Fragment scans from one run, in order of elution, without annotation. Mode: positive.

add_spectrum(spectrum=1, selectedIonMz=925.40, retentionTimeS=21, peak_mz=[906.30,907.36,645.98,655.09,925.28,645.00,893.24,891.79,647.16,673.47,892.45,843.31,600.81,644.07,493.35,595.26,867.35,628.18], rel=[100,68,59,48,40,35,33,23,22,19,18,18,15,14,13,12,12,11])

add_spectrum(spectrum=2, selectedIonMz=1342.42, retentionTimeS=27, peak_mz=[1342.47,1310.18,1324.15,1063.32,1038.22,1303.57,1283.66,465.40,1132.75,1269.59,1278.74,1077.23,1195.25,811.86,973.11,1132.09,1264.83,1113.28], rel=[100,97,34,31,29,21,20,18,18,17,16,14,13,13,13,12,12,12])

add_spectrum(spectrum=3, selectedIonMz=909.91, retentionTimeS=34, peak_mz=[605.11,908.14,605.99,741.33,864.10,742.26,531.19,892.38,891.40,879.19,532.22,594.20,743.17,561.44,747.11,859.19,837.30,630.16], rel=[100,47,42,41,35,22,18,17,17,17,15,14,13,13,12,10,8,8])

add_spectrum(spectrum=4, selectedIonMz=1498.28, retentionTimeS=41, peak_mz=[1465.21,767.05,1466.19,760.88,1496.53,1464.38,1217.22,696.61,798.15,915.15,1447.47,612.93,791.98,724.02,1289.14,569.17,611.86,767.93], rel=[100,37,28,15,10,6,5,5,5,4,4,4,4,4,3,3,3,3])

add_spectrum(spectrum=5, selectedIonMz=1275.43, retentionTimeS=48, peak_mz=[1275.50,1243.54,1211.77,1037.29,803.19,1197.52,1205.19], rel=[100,82,3,3,2,2,2])

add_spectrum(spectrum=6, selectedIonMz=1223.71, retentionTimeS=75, peak_mz=[1191.53,1223.61,1195.56,1163.60,1151.50,1090.72,1159.51,1179.60,828.39], rel=[100,54,29,11,6,5,3,3,2])

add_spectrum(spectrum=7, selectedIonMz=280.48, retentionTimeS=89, peak_mz=[280.51,257.43,239.60,256.47,240.46,274.48,278.17,99.95,200.18,261.74,254.36,238.67,236.20,183.31,250.25,178.02,198.83,276.46], rel=[100,31,24,7,7,5,4,4,4,3,2,2,2,2,1,1,1,1])

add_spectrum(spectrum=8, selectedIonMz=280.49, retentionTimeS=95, peak_mz=[280.45,257.38,239.58,278.92,199.89,248.58,256.58,274.87,240.51,214.83,251.97,234.26,85.90,262.71,205.77,234.96], rel=[100,24,17,4,4,4,3,3,2,2,1,1,1,1,1,1])

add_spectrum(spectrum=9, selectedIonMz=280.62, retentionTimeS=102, peak_mz=[280.42,257.30,239.65,240.55,220.04,199.94,248.45,233.69,237.87,218.69,277.20,222.70,276.21,256.15,249.79,270.81,259.16,254.83], rel=[100,26,20,9,6,3,2,2,1,1,1,1,1,1,1,1,1,1])

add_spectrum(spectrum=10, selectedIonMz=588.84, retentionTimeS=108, peak_mz=[560.31,583.18,542.59,422.66,569.22,555.99,402.13,404.55,505.23,471.38,321.03,317.77,582.22,535.16,528.03,419.97,558.88,573.96], rel=[100,61,58,42,35,34,30,29,25,23,23,22,21,21,17,17,16,12])

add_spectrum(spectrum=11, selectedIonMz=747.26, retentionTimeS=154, peak_mz=[715.28,521.09,336.02], rel=[100,34,23])

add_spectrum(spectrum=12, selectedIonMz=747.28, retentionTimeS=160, peak_mz=[715.29,521.11,336.05], rel=[100,39,26])

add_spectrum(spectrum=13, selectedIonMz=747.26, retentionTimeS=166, peak_mz=[715.31,521.09,335.98], rel=[100,33,17])

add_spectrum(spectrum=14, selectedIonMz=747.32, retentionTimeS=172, peak_mz=[715.28,521.03,335.98], rel=[100,32,19])

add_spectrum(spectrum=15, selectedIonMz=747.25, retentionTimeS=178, peak_mz=[715.29,521.04,336.03], rel=[100,32,24])

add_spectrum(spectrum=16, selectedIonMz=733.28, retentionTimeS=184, peak_mz=[701.30,507.10,322.01,683.19], rel=[100,37,24,2])

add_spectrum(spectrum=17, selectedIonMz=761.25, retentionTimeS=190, peak_mz=[729.29,535.08,521.04,336.07,363.96], rel=[100,22,14,11,10])

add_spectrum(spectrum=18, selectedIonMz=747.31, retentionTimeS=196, peak_mz=[715.28,507.05,322.03,521.13,336.03], rel=[100,28,16,8,4])

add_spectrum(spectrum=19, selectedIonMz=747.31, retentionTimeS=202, peak_mz=[715.28,507.11,322.05,521.02,336.00,535.09,350.04,697.33], rel=[100,24,13,5,5,4,4,3])

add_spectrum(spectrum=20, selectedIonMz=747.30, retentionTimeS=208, peak_mz=[715.31,507.10,322.04,336.07,521.03,350.07,714.36,535.04], rel=[100,20,12,7,7,3,3,3])

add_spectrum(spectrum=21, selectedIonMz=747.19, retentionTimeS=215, peak_mz=[715.29,507.06,521.08,321.99,336.02,697.19,535.15,714.32], rel=[100,20,13,8,7,3,2,2])

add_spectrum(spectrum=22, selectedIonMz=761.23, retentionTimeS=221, peak_mz=[729.26,535.06,350.05,364.00,507.05], rel=[100,28,19,3,2])

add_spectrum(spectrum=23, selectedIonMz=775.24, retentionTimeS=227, peak_mz=[743.27,549.11,363.95,535.05], rel=[100,41,20,3])

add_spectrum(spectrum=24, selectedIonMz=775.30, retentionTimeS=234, peak_mz=[743.28,549.10,364.05,742.65], rel=[100,43,24,3])

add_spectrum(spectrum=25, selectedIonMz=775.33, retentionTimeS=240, peak_mz=[743.27,549.06,363.99,566.11], rel=[100,36,20,3])

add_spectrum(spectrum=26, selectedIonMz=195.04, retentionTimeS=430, peak_mz=[137.91,194.98,132.82,88.76,138.87,150.80,178.13,106.92,176.91], rel=[100,30,14,12,7,7,5,4,4])

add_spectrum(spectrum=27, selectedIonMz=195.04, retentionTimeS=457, peak_mz=[137.91,195.00,132.77,88.75,150.66,176.61], rel=[100,29,11,5,5,2])

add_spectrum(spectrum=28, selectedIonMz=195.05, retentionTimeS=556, peak_mz=[137.90,132.61,194.95,139.04,88.85,150.75,176.76,129.56,153.72], rel=[100,14,11,11,6,5,4,2,2])

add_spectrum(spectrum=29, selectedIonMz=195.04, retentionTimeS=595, peak_mz=[137.88,132.75,195.04,176.88,138.95,88.79,150.69], rel=[100,21,19,10,8,6,4])

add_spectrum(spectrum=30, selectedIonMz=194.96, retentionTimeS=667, peak_mz=[137.87,195.00,132.71,88.67,106.48,129.92,150.87,180.69], rel=[100,27,11,5,4,3,3,3])

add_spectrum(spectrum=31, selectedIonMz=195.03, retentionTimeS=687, peak_mz=[137.90,194.83,132.73,139.00,176.50,88.88,151.08], rel=[100,20,12,9,8,5,2])

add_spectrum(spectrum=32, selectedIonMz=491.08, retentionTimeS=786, peak_mz=[437.05,455.06,473.00,419.16,391.06,423.55], rel=[100,50,30,17,6,3])

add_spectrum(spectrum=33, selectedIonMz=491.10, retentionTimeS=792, peak_mz=[437.01,455.09,473.04,419.07,390.85,408.79,472.40,355.28,278.54], rel=[100,67,33,23,6,6,4,3,2])

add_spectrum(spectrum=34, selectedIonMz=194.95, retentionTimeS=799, peak_mz=[137.94,194.95,132.75,88.75,176.68,138.95], rel=[100,27,24,10,6,3])

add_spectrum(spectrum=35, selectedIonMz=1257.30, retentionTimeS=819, peak_mz=[1172.71,766.65,1193.67,1225.58,531.91,1140.46], rel=[100,77,63,57,28,21])

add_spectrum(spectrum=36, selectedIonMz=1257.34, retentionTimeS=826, peak_mz=[1193.37,1225.63,675.19,1172.62,1171.99,643.93,1256.98,702.98,780.07,926.12,717.20], rel=[100,75,28,14,14,12,11,10,10,8,5])

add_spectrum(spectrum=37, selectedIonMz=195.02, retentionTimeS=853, peak_mz=[137.91,132.66,195.04,88.71,138.85,176.63], rel=[100,13,12,7,5,3])

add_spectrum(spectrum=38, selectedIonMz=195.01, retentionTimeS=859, peak_mz=[137.90,194.99,138.91,132.65,150.55,129.41,175.75,176.92], rel=[100,14,10,10,4,3,3,3])

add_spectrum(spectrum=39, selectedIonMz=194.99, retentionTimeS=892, peak_mz=[137.91,195.04,132.78,138.97,150.80,176.66,88.76,85.64,129.69], rel=[100,12,11,9,8,6,5,3,2])

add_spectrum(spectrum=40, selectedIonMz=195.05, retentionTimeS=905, peak_mz=[137.91,132.87,195.03,88.74,150.85,176.63,179.54,129.58,138.69], rel=[100,22,15,8,5,4,3,3,3])

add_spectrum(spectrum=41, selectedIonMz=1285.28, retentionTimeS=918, peak_mz=[1253.56,1200.48,1285.62,1168.41,1116.39,521.52,1110.44,1241.55,1227.17], rel=[100,57,41,12,11,10,6,5,4])

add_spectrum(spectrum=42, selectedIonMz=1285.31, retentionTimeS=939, peak_mz=[1200.24,1253.35,669.90,423.73,838.32,722.27,1104.41], rel=[100,86,22,15,14,5,5])

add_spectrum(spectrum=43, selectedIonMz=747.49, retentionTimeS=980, peak_mz=[715.27,521.10,336.09,551.09,653.20,675.08,674.13,747.46,654.80,601.56,663.91,647.34,664.77,430.19,528.68,326.80,675.91,480.13], rel=[100,53,53,24,16,16,15,12,11,10,9,9,8,8,7,7,6,6])

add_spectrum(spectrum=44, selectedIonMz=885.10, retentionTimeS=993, peak_mz=[720.01,867.10,822.90,575.01,557.10,701.91,683.82,457.09,546.76,556.40,865.49,715.88,737.91,816.71,264.54,502.05,687.60,789.96], rel=[100,30,23,16,10,10,8,6,5,5,4,3,3,3,3,3,3,3])

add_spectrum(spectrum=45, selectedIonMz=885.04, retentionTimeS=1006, peak_mz=[719.98,867.05,557.03,823.10,574.95,475.12,786.94,547.12,683.98,660.65,865.73,849.07,372.74,511.25,310.86,846.82,701.97,502.97], rel=[100,31,18,17,12,10,7,7,6,5,4,4,3,3,3,3,3,3])

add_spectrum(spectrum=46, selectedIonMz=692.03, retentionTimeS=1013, peak_mz=[487.97,326.87,346.36,647.92,654.89,674.92,672.09,241.87,673.38,692.26,624.02], rel=[100,38,10,10,6,5,5,4,3,3,3])

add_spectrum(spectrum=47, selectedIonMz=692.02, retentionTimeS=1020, peak_mz=[487.94,326.85,618.84,583.78,376.09,651.32,241.58,691.94,673.07,665.07,447.60], rel=[100,44,10,7,5,4,3,3,3,3,2])

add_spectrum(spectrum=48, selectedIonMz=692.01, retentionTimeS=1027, peak_mz=[487.94,326.81,241.84,604.10,632.07,648.37,673.79,301.56,623.24,669.75,585.99], rel=[100,31,14,9,5,5,5,5,4,3,3])

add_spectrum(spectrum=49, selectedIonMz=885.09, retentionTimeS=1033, peak_mz=[719.98,867.07,823.15,575.01,557.06,702.06,831.05,547.06,684.00,737.79,848.86,528.99], rel=[100,27,25,21,14,8,5,4,3,3,3,2])

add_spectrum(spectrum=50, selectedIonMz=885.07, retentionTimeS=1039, peak_mz=[720.00,823.09,574.97,866.99,557.00,738.01,547.02,701.96,529.06], rel=[100,31,23,23,10,7,5,4,3])

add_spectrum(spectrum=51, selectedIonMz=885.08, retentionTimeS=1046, peak_mz=[720.00,867.09,823.10,574.96,556.88,547.01,683.91,644.30,702.15,737.91,848.91,719.31,866.31], rel=[100,23,23,21,12,6,4,4,3,3,3,3,2])

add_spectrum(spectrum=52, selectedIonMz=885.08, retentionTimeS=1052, peak_mz=[719.96,823.05,574.90,866.93,556.91,702.05,800.34,351.93,546.99,716.96,475.17,548.00,466.81,885.33,831.11,848.55,867.86,435.98], rel=[100,37,29,21,13,7,6,6,5,5,4,3,3,3,3,3,2,2])

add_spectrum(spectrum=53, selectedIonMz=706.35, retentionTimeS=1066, peak_mz=[706.26,662.35,506.18,619.27,663.33,419.17,644.37,620.29], rel=[100,32,6,6,5,1,1,1])

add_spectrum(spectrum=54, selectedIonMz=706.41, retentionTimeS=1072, peak_mz=[706.30,662.37,506.22,663.34,619.32,644.29,419.15,620.28,507.22,645.49], rel=[100,25,7,5,4,1,1,1,1,1])

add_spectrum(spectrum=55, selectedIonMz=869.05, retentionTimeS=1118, peak_mz=[703.99,574.99,807.19,851.10,546.99,685.98,668.02,556.99,815.07,721.67,631.95,703.37,833.13,740.05], rel=[100,33,22,20,7,5,4,4,4,3,3,2,2,2])

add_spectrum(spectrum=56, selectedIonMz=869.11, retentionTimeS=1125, peak_mz=[704.00,851.10,575.00,807.20,556.98,686.01,815.10,547.02,721.92,667.95,475.16,833.04,770.96,294.93], rel=[100,27,26,21,14,9,8,6,4,4,3,3,3,2])

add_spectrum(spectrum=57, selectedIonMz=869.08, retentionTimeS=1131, peak_mz=[703.99,851.11,574.98,807.22,556.98,547.08,815.07,686.06,668.07,771.17,294.84], rel=[100,28,26,23,15,11,9,8,3,3,2])

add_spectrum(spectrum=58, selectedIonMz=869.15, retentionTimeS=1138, peak_mz=[703.97,851.06,574.97,807.17,557.04,815.04,547.07,686.14,721.48,474.94], rel=[100,37,26,26,13,6,5,4,2,2])

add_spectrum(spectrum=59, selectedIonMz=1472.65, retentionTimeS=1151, peak_mz=[1472.67,1456.59,1455.59,1430.65,1429.66,836.41,1158.44,1159.51,976.33,837.35,948.21,1174.67,977.32,1173.64,1454.61,1186.37,1187.38,1116.65], rel=[100,29,29,26,21,9,7,5,5,4,3,2,2,2,2,2,1,1])

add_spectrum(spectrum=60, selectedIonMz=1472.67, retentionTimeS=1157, peak_mz=[1472.63,1430.67,1455.59,1456.62,1429.62,836.37,1158.48,1159.51,837.29,948.31,976.23,977.28,1186.42,1187.47,933.39,949.36,934.61,1116.55], rel=[100,26,23,23,18,8,5,4,3,3,3,2,2,2,2,1,1,1])

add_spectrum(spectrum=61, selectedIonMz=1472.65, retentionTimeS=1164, peak_mz=[1472.62,1455.68,1430.68,1456.61,1429.64,836.40,1158.59,837.32,976.37,948.33,1159.58,1454.89,1117.46,977.35,933.47,1186.42,1116.49,1173.35], rel=[100,24,21,20,17,9,8,6,5,4,2,2,2,2,2,1,1,1])

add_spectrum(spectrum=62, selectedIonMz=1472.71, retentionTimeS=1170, peak_mz=[1472.65,1456.63,1455.63,1429.74,1430.71,836.38,1159.58,1158.57,976.32,837.37,1186.36,1454.62,948.34,1173.35,1116.44,977.28,1423.61,1429.12], rel=[100,25,23,21,20,8,5,5,5,4,3,3,3,2,2,2,2,2])

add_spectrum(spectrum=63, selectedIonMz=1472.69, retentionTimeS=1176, peak_mz=[1472.64,1456.66,1429.63,1430.66,1455.72,836.38,1159.49,1158.52,837.34,976.20,1186.43,948.28,977.35,1454.90,1187.35,1116.56,1438.77,1173.50], rel=[100,25,20,20,18,7,5,5,4,3,2,2,2,2,1,1,1,1])

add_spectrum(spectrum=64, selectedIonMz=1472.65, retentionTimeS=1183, peak_mz=[1472.63,1456.62,1430.65,1429.71,1455.60,836.37,1159.52,1158.53,976.29,837.42,1145.50,1116.44,1454.69,949.35,1186.45,919.49,948.28,1187.38], rel=[100,28,24,23,23,6,6,4,4,3,2,2,2,1,1,1,1,1])

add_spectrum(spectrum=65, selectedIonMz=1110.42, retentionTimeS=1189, peak_mz=[1066.35,1110.36,1092.27,978.33,765.26,1048.31,967.21,867.24,865.21,1082.08,1011.15,1064.35,991.24,949.32,1082.69], rel=[100,26,13,10,7,6,4,4,4,4,3,3,2,2,2])

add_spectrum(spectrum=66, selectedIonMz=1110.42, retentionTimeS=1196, peak_mz=[1066.36,1110.33,1092.29,978.33,1082.29,765.15,1048.34,867.31,1011.13,865.25,967.33,949.22,923.34,1038.33], rel=[100,20,19,11,9,7,6,4,4,4,4,4,3,3])

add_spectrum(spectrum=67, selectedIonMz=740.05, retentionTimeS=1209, peak_mz=[574.96,547.03,556.89,722.12,538.97,475.07,529.08,703.95,485.12,502.76,520.90,510.80], rel=[100,25,11,7,7,6,5,4,3,3,3,2])

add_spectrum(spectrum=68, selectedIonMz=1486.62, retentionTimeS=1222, peak_mz=[1486.64,1469.66,1470.63,1443.68,1444.73,1158.46,836.41,1159.54,976.24,1187.49,948.43,837.37,1186.41,933.26,1130.66,1437.58,977.31,1468.40], rel=[100,26,22,17,17,8,7,7,5,4,3,3,2,2,2,2,1,1])

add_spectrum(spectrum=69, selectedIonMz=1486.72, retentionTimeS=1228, peak_mz=[1486.62,1470.63,1469.66,1444.69,1443.62,836.40,1158.53,1159.47,837.46,976.36,948.36,1187.35,1131.59,1441.67,1468.65,933.42,1436.48,1130.44], rel=[100,21,16,13,12,8,4,3,3,3,2,2,1,1,1,1,1,1])

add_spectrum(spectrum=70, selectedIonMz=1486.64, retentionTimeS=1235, peak_mz=[1486.71,1469.71,1470.68,1444.72,1443.67,1158.51,1159.46,836.42,976.30,1186.40,837.35,948.23,977.39,1187.45,933.54,1130.46,1452.46,1131.50], rel=[100,23,20,16,15,7,6,6,4,4,3,3,2,2,2,1,1,1])

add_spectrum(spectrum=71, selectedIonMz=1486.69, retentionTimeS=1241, peak_mz=[1486.66,1470.56,1444.62,1443.75,1469.63,836.40,1159.61,1158.54,976.32,837.30,1187.42,933.20,1130.45,949.39,977.31,1186.38,948.33,1453.63], rel=[100,29,26,19,18,7,6,6,4,3,3,3,3,2,2,2,2,2])

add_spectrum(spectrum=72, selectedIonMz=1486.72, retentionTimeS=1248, peak_mz=[1486.68,1444.70,1469.73,1443.70,1470.67,836.31,1159.55,1158.39,976.40,1130.70,837.48,1187.44,1186.37,948.23,949.50,1468.42,1188.68,933.17], rel=[100,22,19,18,16,8,7,3,3,2,2,2,2,1,1,1,1,1])

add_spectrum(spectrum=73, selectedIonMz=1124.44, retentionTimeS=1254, peak_mz=[1080.35,1124.35,1106.32,1096.38,779.16,992.36,1062.31,981.30,1025.31,948.28,881.12,963.29,1052.29,879.22], rel=[100,32,15,7,7,7,6,4,4,3,3,2,2,2])

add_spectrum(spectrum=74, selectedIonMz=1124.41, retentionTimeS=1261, peak_mz=[1080.33,1124.32,1106.31,992.25,1096.31,779.10,1062.37,981.32,879.25,1025.09,937.33,963.31,1052.43,881.24], rel=[100,21,14,11,7,5,4,3,3,3,3,3,3,2])

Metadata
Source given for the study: six distinct collections of cyanobacteria
Acquired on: LCQ Classic
Preparation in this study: Cyanobacterial extracts fractionated into nine fractions by polarity; LC-MS/MS on an LCQ Classic.
Fraction: I
Title: Molecular networking as a dereplication strategy-Figure 3
Repository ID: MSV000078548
